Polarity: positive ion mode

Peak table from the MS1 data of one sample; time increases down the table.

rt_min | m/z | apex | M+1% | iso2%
18.58 | 146.943 | 1.5e1 | - | -
18.58 | 455.771 | 3.0e0 | - | -
18.59 | 146.938 | 2.3e1 | - | -
18.59 | 112.957 | 1.3e1 | - | -
18.60 | 258.890 | 4.1e1 | - | -
18.60 | 159.970 | 3.2e1 | - | -
18.61 | 126.977 | 6.6e0 | - | -
18.62 | 111.987 | 6.1e0 | - | -
18.62 | 392.304 | 3.0e0 | - | -
18.63 | 129.965 | 5.1e0 | - | -
18.64 | 143.962 | 3.8e1 | - | -
18.65 | 363.791 | 1.1e1 | - | -
18.65 | 259.872 | 8.1e0 | - | -
18.66 | 135.947 | 2.1e1 | - | -
18.66 | 139.019 | 4.1e0 | - | -
18.66 | 106.994 | 4.1e0 | - | -
18.68 | 105.959 | 5.1e0 | - | -
18.69 | 246.864 | 2.4e1 | - | -
18.69 | 130.013 | 4.1e0 | - | -
18.70 | 159.966 | 3.4e1 | - | -
18.70 | 241.881 | 1.6e1 | - | -
18.70 | 137.971 | 5.1e0 | - | -
18.70 | 244.876 | 4.1e0 | - | -
18.71 | 100.932 | 1.5e1 | - | -
18.71 | 115.977 | 7.1e0 | - | -
18.73 | 146.942 | 2.1e1 | - | -
18.73 | 195.911 | 1.0e1 | - | -
18.74 | 235.873 | 9.1e0 | - | -
18.74 | 136.957 | 5.1e0 | - | -
18.74 | 272.891 | 3.0e0 | - | -
18.75 | 363.797 | 6.1e0 | - | -
18.75 | 131.972 | 5.1e0 | - | -
18.76 | 111.028 | 4.4e0 | - | -
18.77 | 139.966 | 2.9e1 | - | -
18.77 | 163.937 | 1.4e1 | - | -
18.77 | 105.968 | 4.1e0 | - | -
18.79 | 143.960 | 3.6e1 | - | -
18.79 | 275.881 | 7.1e0 | - | -
18.80 | 193.932 | 9.1e0 | - | -
18.81 | 158.009 | 6.1e0 | - | -
18.81 | 186.961 | 4.1e1 | - | -
18.81 | 365.794 | 3.0e0 | - | -
18.82 | 135.944 | 2.5e1 | 12 | -
18.84 | 139.964 | 2.3e1 | - | -
18.84 | 111.973 | 6.1e0 | - | -
18.85 | 100.934 | 1.1e1 | - | -
18.85 | 108.959 | 4.1e0 | - | -
18.85 | 471.800 | 3.0e0 | - | -
18.86 | 117.937 | 4.2e1 | - | -
18.86 | 262.863 | 9.1e0 | - | -
18.86 | 137.963 | 7.1e0 | - | -
18.86 | 100.510 | 3.0e0 | - | -
18.87 | 143.962 | 3.6e1 | - | -
18.88 | 115.942 | 4.1e0 | - | -
18.88 | 160.965 | 3.8e0 | - | -
18.89 | 303.889 | 9.1e0 | - | -
18.90 | 246.866 | 1.6e1 | - | -
18.92 | 142.964 | 3.3e1 | - | -
18.92 | 184.987 | 1.1e1 | - | -
18.92 | 101.970 | 7.1e0 | - | -
18.92 | 117.939 | 3.6e1 | - | -
18.92 | 157.995 | 9.1e0 | - | -
18.93 | 129.952 | 5.6e0 | - | -
18.94 | 146.940 | 1.7e1 | - | -
18.94 | 156.965 | 7.1e0 | - | -
18.95 | 139.965 | 2.4e1 | - | -
18.96 | 114.081 | 3.0e0 | - | -
18.98 | 128.033 | 5.1e0 | - | -
18.98 | 163.941 | 2.2e1 | - | -
18.98 | 106.990 | 3.0e0 | - | -
18.99 | 182.976 | 1.5e1 | - | -
18.99 | 276.896 | 9.5e0 | - | -
18.99 | 100.931 | 9.4e0 | - | -
18.99 | 112.960 | 6.1e0 | - | -
19.00 | 151.962 | 4.1e0 | - | -
19.01 | 107.953 | 2.0e1 | - | -
19.01 | 119.950 | 5.1e0 | - | -
19.01 | 102.011 | 4.1e0 | - | -
19.02 | 186.957 | 2.7e1 | - | -
19.02 | 154.966 | 9.1e0 | - | -
19.02 | 137.966 | 6.1e0 | - | -
19.02 | 242.889 | 4.1e0 | - | -
19.03 | 139.026 | 6.1e0 | - | -
19.03 | 111.031 | 4.1e0 | - | -
19.04 | 159.972 | 1.2e1 | - | -
19.04 | 100.934 | 9.1e0 | - | -
19.06 | 159.963 | 1.9e1 | - | -
19.06 | 176.983 | 4.1e0 | - | -
19.07 | 140.962 | 9.1e0 | - | -
19.09 | 149.944 | 6.1e0 | - | -
19.09 | 163.104 | 7.1e0 | - | -
19.09 | 105.970 | 6.1e0 | - | -
19.10 | 111.970 | 6.6e0 | - | -
19.10 | 129.956 | 5.1e0 | - | -
19.10 | 115.956 | 4.1e0 | - | -
19.10 | 151.947 | 3.2e0 | - | -
19.11 | 112.964 | 6.1e0 | - | -
19.11 | 131.932 | 3.0e0 | - | -
19.13 | 100.934 | 1.5e1 | - | -
19.14 | 278.877 | 3.0e0 | - | -
